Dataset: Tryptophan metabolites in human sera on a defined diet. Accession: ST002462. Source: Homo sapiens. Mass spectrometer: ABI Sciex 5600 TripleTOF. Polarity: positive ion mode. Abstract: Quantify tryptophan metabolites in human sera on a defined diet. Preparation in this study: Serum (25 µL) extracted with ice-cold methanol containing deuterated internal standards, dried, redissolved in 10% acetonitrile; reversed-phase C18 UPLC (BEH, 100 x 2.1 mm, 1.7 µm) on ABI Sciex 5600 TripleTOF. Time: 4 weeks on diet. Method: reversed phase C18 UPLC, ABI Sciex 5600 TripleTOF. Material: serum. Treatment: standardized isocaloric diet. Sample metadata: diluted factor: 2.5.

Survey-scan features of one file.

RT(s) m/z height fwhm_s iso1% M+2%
32 113.069 5.4e1 30 - -
32 158.018 3.9e1 18 - -
32 83.945 3.9e1 18 - -
32 95.980 2.7e1 14 - -
35 141.082 1.0e2 16 - -
35 213.943 7.2e1 18 - -
35 153.070 5.5e1 11 - -
35 107.094 4.1e1 14 - -
35 133.115 3.9e1 21 - -
39 53.021 7.8e2 7 - -
39 84.966 7.5e2 9 - -
39 112.016 6.5e2 7 - -
39 111.019 5.6e2 7 - -
39 67.026 4.0e2 7 - -
39 56.968 3.6e2 9 - -
39 125.997 1.4e2 9 - -
42 203.073 3.2e2 11 - -
42 275.921 3.0e2 11 - -
42 309.201 2.9e2 11 - -
42 239.114 1.9e2 16 - -
42 372.143 1.1e2 21 - -
42 184.904 8.6e1 28 - -
42 199.122 7.5e1 18 - -
42 146.178 6.8e1 11 - -
42 172.076 6.7e1 18 - -
44 197.120 6.1e2 16 - -
44 170.109 5.5e2 16 - -
44 169.111 5.1e2 18 - -
44 110.080 4.9e2 16 - -
44 178.076 4.1e2 16 - -
44 189.178 3.5e2 14 - -
44 239.187 1.1e2 18 - -
44 203.171 1.1e2 16 - -
44 193.142 8.0e1 23 - -
44 211.163 7.0e1 18 - -
44 182.099 6.2e1 23 - -
44 159.162 3.9e1 25 - -
46 355.098 6.4e2 16 - -
46 336.054 6.0e2 14 - -
46 335.163 5.8e2 18 - -
